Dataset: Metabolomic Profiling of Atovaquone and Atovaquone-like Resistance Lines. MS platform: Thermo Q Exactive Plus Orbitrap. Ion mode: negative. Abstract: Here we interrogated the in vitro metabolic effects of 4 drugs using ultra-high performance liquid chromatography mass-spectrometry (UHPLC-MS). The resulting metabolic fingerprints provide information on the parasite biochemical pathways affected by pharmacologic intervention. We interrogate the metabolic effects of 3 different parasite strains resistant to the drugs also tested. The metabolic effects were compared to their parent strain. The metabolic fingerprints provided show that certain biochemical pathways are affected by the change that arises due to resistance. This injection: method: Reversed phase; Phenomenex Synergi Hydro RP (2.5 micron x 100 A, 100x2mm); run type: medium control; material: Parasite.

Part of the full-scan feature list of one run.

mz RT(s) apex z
490.881 414 3.1e5 -
398.886 416 2.5e5 -
95.961 416 1.2e5 -
134.865 416 1.5e5 -
292.887 417 1.9e5 -
194.985 417 1.5e5 -
194.908 417 1.1e5 -
194.869 417 1.1e5 -
537.737 417 2.7e5 -
194.892 417 9.9e4 -
96.996 418 4.4e5 -
195.022 418 1.6e5 -
195.335 418 1.1e5 -
489.881 418 9.6e4 -
142.975 418 8.8e4 -
97.973 418 6.6e5 -
96.952 418 5.1e5 -
194.896 418 1.4e5 -
96.834 419 4.7e5 -
292.871 419 2.3e5 -
156.925 419 8.6e4 -
176.912 420 2.0e5 -
288.014 420 9.9e4 -
160.935 420 9.0e4 -
194.926 420 4.2e5 -
176.978 420 8.9e4 -
96.950 421 3.8e5 -
293.927 421 5.2e5 -
176.919 421 1.1e5 -
194.870 421 1.0e5 -
173.829 421 9.7e4 -
292.982 421 8.5e4 -
96.834 422 5.9e5 -
96.943 422 2.9e5 -
194.912 422 2.8e5 -
194.981 422 2.7e5 -
588.858 422 2.1e5 -
96.982 423 6.5e5 -
191.020 423 6.1e5 -
96.989 423 4.0e5 -
194.967 423 3.9e5 -
133.014 423 3.7e5 -
156.866 423 3.3e5 -
177.940 423 2.4e5 -
127.017 423 2.1e5 -
194.981 423 1.9e5 -
171.832 423 1.9e5 -
176.912 423 1.9e5 -
195.002 423 1.1e5 -
176.953 423 9.5e4 -
167.836 424 5.8e5 -
96.950 424 5.4e5 -
194.975 424 4.1e5 -
96.996 424 3.2e5 -
96.944 424 1.8e5 -
184.038 424 1.5e5 -
97.975 424 1.1e5 -
293.013 424 9.9e4 -
722.778 424 8.6e4 -
782.807 424 3.5e5 -
292.976 424 1.3e5 -
176.961 424 9.6e4 -
96.834 425 4.4e5 -
96.989 426 2.8e5 -
292.872 426 2.3e5 -
190.037 426 6.0e5 -
96.957 426 4.2e5 -
208.074 426 3.3e5 -
201.802 426 1.5e5 -
194.982 426 1.0e5 -
134.866 426 9.0e4 -
292.834 426 8.6e4 -
198.053 427 2.9e5 -
186.966 427 2.2e5 -
96.949 427 1.9e5 -
210.071 427 1.2e5 -
96.942 428 2.3e5 -
194.907 428 8.7e4 -
96.952 428 5.3e5 -
169.833 428 4.7e5 -
194.976 428 2.6e5 -
96.989 428 1.8e5 -
96.953 429 4.7e5 -
96.982 429 3.6e5 -
151.874 429 2.8e5 -
96.997 429 2.1e5 -
158.846 429 9.0e4 -
157.862 429 4.8e5 -
194.965 429 3.3e5 -
132.868 429 2.0e5 -
132.030 429 1.4e5 -
154.869 430 5.0e5 -
193.815 430 4.3e5 -
159.041 430 2.0e5 -
172.842 430 1.5e5 -
174.839 430 1.1e5 -
248.142 430 1.0e5 -
194.891 430 8.5e4 -
272.155 430 2.7e5 -
264.173 430 1.6e5 -
132.935 430 1.3e5 -
686.835 430 1.2e5 -
730.021 430 1.1e5 -
218.107 431 3.8e5 -
194.918 432 4.5e5 -
164.836 432 3.8e5 -
196.811 432 3.3e5 -
138.890 432 2.2e5 -
266.153 432 9.4e4 -
100.933 432 5.9e5 -
292.973 432 1.5e5 -
132.961 432 1.4e5 -
150.889 432 9.7e4 -
116.921 432 9.7e4 -
176.959 432 9.6e4 -
415.961 432 8.5e4 -
141.017 433 5.2e5 -
152.872 433 3.8e5 -
210.090 433 1.8e5 -
132.930 433 1.5e5 -
250.158 433 1.4e5 -
413.964 433 1.0e5 -
680.044 433 1.0e5 -
153.869 433 5.4e5 -
265.169 433 3.9e5 -
96.980 433 3.6e5 -
194.926 433 1.9e5 -
274.152 433 1.7e5 -
211.074 433 1.4e5 -
194.897 433 1.3e5 -
484.091 433 1.0e5 -
258.139 433 8.8e4 -
96.986 434 2.1e5 -
582.067 434 1.5e5 -
267.166 434 1.2e5 1
130.051 434 1.2e5 -
194.922 434 1.2e5 -
262.113 434 1.0e5 -
152.872 434 5.7e5 -
96.979 434 5.6e5 -
144.030 434 5.4e5 1
284.155 434 3.3e5 1
180.088 434 2.7e5 -
119.035 434 2.5e5 -
136.947 434 2.2e5 -
198.918 434 1.7e5 -
249.174 434 1.6e5 -
274.134 434 1.2e5 -
176.960 434 9.7e4 -
236.795 435 3.7e5 -
194.919 435 2.8e5 -
88.988 435 2.0e5 -
92.928 436 2.8e5 -
127.017 436 2.2e5 -
194.975 436 2.2e5 -
216.092 436 1.7e5 -
232.799 436 6.4e5 -
238.796 436 6.3e5 -
201.101 436 4.8e5 -
141.017 436 4.3e5 -
180.859 436 4.1e5 -
236.796 436 4.0e5 -
235.797 436 3.7e5 -
252.905 436 3.0e5 -
174.861 436 2.6e5 -
237.797 436 2.4e5 -
240.798 436 2.3e5 -
179.860 436 1.8e5 -
182.861 436 1.7e5 -
168.043 436 1.3e5 -
218.090 436 1.1e5 -
252.844 436 9.8e4 -
184.072 436 9.1e4 -
122.976 436 8.6e4 -
156.925 437 6.2e5 -
116.928 437 4.2e5 -
177.860 437 2.8e5 -
254.902 437 1.2e5 -
96.980 437 2.6e5 -
176.859 437 1.3e5 -
204.092 438 6.5e5 1
132.962 438 1.0e5 -
268.870 438 9.7e4 -
192.902 438 9.4e4 -
96.979 438 2.1e5 -
217.003 439 8.4e4 -
178.859 440 2.4e5 -
182.856 440 1.3e5 -
399.948 440 1.1e5 -
208.867 440 1.3e5 -
171.041 442 1.3e5 1
148.864 442 8.5e4 -
203.098 443 3.4e5 -
216.110 443 2.0e5 -
190.905 443 1.2e5 -
206.870 444 1.8e5 -
336.887 444 9.7e4 -
173.057 446 3.9e5 1
127.017 447 2.8e5 -
148.864 449 1.3e5 -
274.887 449 8.7e4 -
127.017 452 2.8e5 -
127.017 453 3.8e5 -
129.056 453 3.0e5 -
186.966 453 2.1e5 -
96.922 453 1.3e5 -
87.009 453 1.1e5 -
212.887 453 1.1e5 -
115.921 454 1.3e5 -
148.864 457 1.6e5 -
115.921 457 1.3e5 -
187.036 457 1.1e5 -
261.157 458 3.4e5 -
267.011 458 3.1e5 1
116.035 458 1.4e5 -
144.035 458 4.5e5 -
146.032 458 3.0e5 -
260.163 462 1.3e5 -
164.839 463 1.5e5 -
132.900 463 1.4e5 -
366.161 463 9.3e4 -
144.870 464 5.6e5 -
117.019 464 3.4e5 -
116.035 464 1.1e5 -
129.032 465 4.0e5 -
221.951 465 3.7e5 -
157.025 465 2.0e5 -
194.095 465 1.0e5 -
259.924 465 9.8e4 -
257.928 466 3.0e5 -
200.968 466 2.9e5 -
400.945 466 1.9e5 -
422.928 466 1.1e5 -
168.914 466 9.3e4 -
128.009 466 5.7e5 -
144.035 466 4.3e5 -
319.928 466 1.7e5 -
155.866 466 1.5e5 -
115.921 467 1.4e5 -
117.019 467 4.8e5 -
146.046 467 2.1e5 -
239.932 468 1.4e5 -
295.006 468 1.1e5 -
102.020 468 1.1e5 -
145.027 469 1.9e5 -
165.009 469 4.4e5 -
130.087 469 2.7e5 -
180.007 469 2.5e5 -
289.067 469 1.7e5 -
127.028 469 1.3e5 -
242.007 470 3.1e5 -
129.047 470 2.5e5 -
122.976 470 2.1e5 -
364.164 470 2.1e5 -
237.935 470 2.1e5 -
127.017 470 1.9e5 -
129.053 471 4.2e5 -
139.007 471 3.0e5 -
331.001 471 2.5e5 -
258.075 471 1.7e5 -
89.024 471 5.7e5 -
121.030 471 5.3e5 -
132.900 471 3.4e5 -
116.072 471 2.7e5 -
273.073 471 2.0e5 -
167.006 471 2.0e5 -
353.979 471 1.9e5 -
424.067 471 1.3e5 -
279.060 472 5.3e5 -
131.043 472 3.9e5 -
313.057 472 1.6e5 -
227.960 472 2.6e5 -
255.098 472 2.0e5 -
420.226 472 1.9e5 -
136.893 472 1.7e5 -
130.944 472 1.2e5 -
238.796 472 1.1e5 -
366.161 472 1.1e5 -
177.860 473 1.8e5 -
362.167 473 1.6e5 -
209.990 473 1.6e5 -
259.084 473 1.3e5 -
145.050 473 1.1e5 -
235.800 474 2.2e5 -
253.101 474 2.2e5 -
418.229 474 1.6e5 -
164.839 474 1.0e5 -
116.929 475 3.9e5 -
232.799 475 2.1e5 -
101.024 475 1.6e5 -
128.009 476 4.7e5 -
230.801 476 3.6e5 -
128.056 476 2.4e5 -
247.994 476 2.3e5 -
292.923 476 1.4e5 -
235.797 476 1.1e5 -
198.808 476 8.9e4 -
369.119 476 8.6e4 -
128.008 476 1.7e5 -
234.802 477 5.5e5 -
236.799 477 5.1e5 -
232.801 477 3.7e5 -
201.802 477 2.6e5 -
128.005 477 2.0e5 -
238.796 477 1.9e5 -
192.902 477 1.5e5 -
196.895 477 8.9e4 -
233.800 478 4.2e5 -
234.798 478 4.0e5 -
164.071 478 4.0e5 1
231.802 478 3.9e5 -
212.887 478 3.6e5 -
176.936 478 3.4e5 -
228.803 478 3.3e5 -
233.803 478 2.4e5 -
180.859 478 2.2e5 -
314.905 478 2.2e5 -
238.801 478 2.1e5 -
193.815 478 1.5e5 -
336.887 478 1.4e5 -
182.861 478 1.0e5 -
276.884 478 1.0e5 -
394.846 478 8.5e4 -
129.032 478 4.8e5 -
274.887 478 2.7e5 -
190.905 478 2.5e5 -
236.804 478 2.1e5 -
174.861 478 1.5e5 -
270.845 478 1.3e5 -
272.842 478 1.2e5 -
250.860 478 9.0e4 -
214.884 479 2.5e5 -
216.928 479 5.8e5 -
154.869 479 1.9e5 -
332.846 479 1.1e5 -
182.856 479 8.4e4 -
128.020 480 6.4e5 -
128.050 480 4.7e5 -
252.905 480 1.7e5 -
144.869 480 1.4e5 -
146.867 480 1.2e5 -
132.900 480 3.5e5 -
119.035 480 3.1e5 -
248.863 480 9.7e4 -
149.045 480 8.7e4 -
127.994 480 8.7e4 -
152.872 481 2.8e5 -
164.839 481 1.2e5 -
153.868 482 3.8e5 -
128.044 482 3.5e5 -
96.922 482 1.8e5 -
162.842 482 1.5e5 -
206.870 482 1.1e5 -
85.029 483 2.8e5 -
214.113 483 1.7e5 -
216.110 483 1.2e5 -
155.865 484 2.7e5 -
270.139 485 1.5e5 -
321.231 485 2.7e5 -
399.948 485 1.1e5 -
272.137 485 1.0e5 -
191.020 486 8.5e4 -
139.017 486 1.0e5 -
323.228 488 9.4e4 -
407.172 488 1.6e5 1
301.059 489 3.4e5 1
209.959 489 1.7e5 -
207.961 489 1.4e5 -
261.041 489 4.2e5 1
285.085 489 3.1e5 1
248.042 489 1.6e5 -
283.009 489 1.1e5 -
285.006 489 1.0e5 -
345.970 489 9.7e4 -
204.079 489 9.4e4 -
179.844 489 8.5e4 -
178.894 490 5.0e5 -
176.896 490 4.6e5 -
136.877 490 3.4e5 -
182.825 490 1.9e5 -
200.876 490 1.9e5 -
158.845 490 1.7e5 -
260.042 490 1.2e5 -
184.823 490 9.5e4 -
181.842 490 9.4e4 -
138.875 491 3.6e5 -
160.843 491 3.0e5 -
305.989 491 2.0e5 -
346.057 491 1.8e5 1
302.107 491 1.7e5 -
198.878 491 1.6e5 -
140.872 491 1.4e5 -
262.040 491 1.2e5 -
300.110 491 1.2e5 -
307.987 491 9.5e4 -
180.827 491 9.4e4 -
303.991 491 9.1e4 -
246.045 491 6.4e5 1
287.997 491 5.8e5 -
244.047 491 5.2e5 1
